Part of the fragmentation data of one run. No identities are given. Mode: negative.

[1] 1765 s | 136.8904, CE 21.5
56.0212	2
93.0331	8
93.0443	5
136.8905	100

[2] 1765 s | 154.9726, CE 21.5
58.9900	12
60.9856	27
68.9942	17
112.9842	100

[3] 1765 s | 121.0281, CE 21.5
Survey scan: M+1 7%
70.8878	12
93.1181	2
94.0279	3
121.0282	100

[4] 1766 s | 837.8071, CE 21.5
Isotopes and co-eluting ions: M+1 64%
93.0861	1
93.0926	6
219.1475	1
430.7948	1
494.7997	1
512.4388	1
793.8165	3
837.8068	100

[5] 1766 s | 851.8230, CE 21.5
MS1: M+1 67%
70.5197	3
94.6432	1
94.6500	6
807.8322	2
851.8225	100

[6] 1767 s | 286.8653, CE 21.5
112.9842	10
160.8875	11
254.8752	100
286.8662	3

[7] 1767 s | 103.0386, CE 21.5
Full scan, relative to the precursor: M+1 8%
57.0331	100
59.0486	24
61.9868	16
103.0385	24

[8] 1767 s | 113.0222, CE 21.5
68.9942	100

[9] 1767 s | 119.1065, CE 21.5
61.9868	46
63.0195	33
100.9246	100

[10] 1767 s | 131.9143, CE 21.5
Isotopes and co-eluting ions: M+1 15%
77.9687	3
92.0036	4
98.0252	4
99.9242	11
100.9322	10
115.9194	100

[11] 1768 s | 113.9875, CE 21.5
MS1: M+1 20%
57.0331	4
59.0486	4
68.9942	100
69.9976	94
113.9877	25

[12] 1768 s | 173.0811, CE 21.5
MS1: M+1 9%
57.0215	4
76.0927	5
76.9574	6
78.9530	7
111.0802	54
112.9842	18
129.0909	5
129.8784	9
173.0810	100

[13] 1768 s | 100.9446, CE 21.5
67.0850	3
100.9446	100

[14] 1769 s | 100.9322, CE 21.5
80.8760	2
100.9322	100

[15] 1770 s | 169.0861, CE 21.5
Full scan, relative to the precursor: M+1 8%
70.9103	4
71.0488	7
125.0958	100
126.0988	5
134.8640	6
134.9714	4
169.0858	31

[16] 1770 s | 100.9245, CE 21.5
59.0175	3
70.0731	7
70.0773	28
100.9244	100

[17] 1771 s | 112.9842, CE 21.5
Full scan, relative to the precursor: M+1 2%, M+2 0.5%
68.9942	100
69.8192	4
112.9842	10

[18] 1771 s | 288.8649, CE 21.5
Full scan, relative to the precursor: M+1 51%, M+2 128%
162.8876	9
256.8749	100
288.8650	4

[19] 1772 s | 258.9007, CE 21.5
164.8882	47
200.8583	100
226.8083	5
230.7726	3
248.9827	3

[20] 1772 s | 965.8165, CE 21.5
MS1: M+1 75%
68.9942	16
112.9842	100
851.8226	27

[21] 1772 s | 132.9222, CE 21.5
100.9323	6
115.9193	100
116.9196	4
132.9222	19

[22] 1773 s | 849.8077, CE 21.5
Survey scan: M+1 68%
70.8198	2
94.4195	1
94.4260	5
408.9122	1
805.8156	2
849.8073	100

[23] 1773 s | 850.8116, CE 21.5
70.9259	2
70.9303	2
146.0888	1
190.8144	1
249.0868	1
327.7447	1
384.7784	1
806.8182	1
807.8296	1
850.8106	100

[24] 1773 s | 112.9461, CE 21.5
68.9942	100

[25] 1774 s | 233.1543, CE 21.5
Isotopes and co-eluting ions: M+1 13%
71.0147	8
83.0486	2
89.1090	2
112.9841	10
138.9988	30
158.8841	2
188.9422	4
200.9394	5
201.9401	5
233.1544	100

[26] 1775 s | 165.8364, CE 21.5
122.0321	3
160.9248	3
165.8363	100

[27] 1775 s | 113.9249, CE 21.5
57.0330	4
59.0487	4
68.9942	98
69.9976	100
97.9298	5
113.9248	28

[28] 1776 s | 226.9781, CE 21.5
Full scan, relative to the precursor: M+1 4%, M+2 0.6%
68.9942	7
112.9842	100

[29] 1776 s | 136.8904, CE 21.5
93.0330	5
93.0442	4
136.8905	100

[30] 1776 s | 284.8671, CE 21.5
112.9843	11
158.8895	11
252.8769	100
284.8678	5

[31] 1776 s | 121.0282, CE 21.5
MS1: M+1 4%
61.9868	3
63.9120	2
94.0283	3
121.0281	100

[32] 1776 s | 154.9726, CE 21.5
58.9900	11
60.9856	24
68.9943	19
112.9842	100

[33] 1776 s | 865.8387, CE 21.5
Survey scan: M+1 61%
70.8888	4
70.8930	2
79.9983	1
88.9744	1
107.8676	1
161.1208	1
196.7733	1
570.1308	1
618.6537	1
751.3559	1
821.8453	2
865.8386	100

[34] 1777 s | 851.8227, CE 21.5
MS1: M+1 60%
807.8333	3
851.8226	100

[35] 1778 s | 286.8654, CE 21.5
112.9842	10
160.8880	10
254.8753	100
255.8757	4
286.8656	4

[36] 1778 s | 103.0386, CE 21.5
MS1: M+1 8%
57.0331	100
59.0486	20
61.9868	9
103.0385	14

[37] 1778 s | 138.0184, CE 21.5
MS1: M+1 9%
55.9348	4
96.9589	4
108.0201	9
138.0184	100

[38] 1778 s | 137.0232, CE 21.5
76.0091	17
77.8812	18
93.0331	100
93.0445	44
95.1264	19
137.0230	89

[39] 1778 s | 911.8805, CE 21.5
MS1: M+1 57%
81.9412	2
292.2275	2
300.1488	2
544.4744	2
807.8363	3
851.8267	11
911.8802	100

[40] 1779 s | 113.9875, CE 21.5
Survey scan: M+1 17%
57.0330	4
59.0487	3
68.9942	100
69.9976	91
97.9294	4
113.9876	18

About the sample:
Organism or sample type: Solanum lycopersicum
Acquired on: Thermo Q Exactive Plus Orbitrap
This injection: method: C30 reversed phase, negative mode; extract: isopropanol/chloroform/methanol lipid extraction; treatment: hypoxia (48 h waterlogging); strain: Moneymaker; material: roots; chromatography: Reversed phase; Thermo Accucore C30 (150 x 2.1mm,2.6um)
Dataset: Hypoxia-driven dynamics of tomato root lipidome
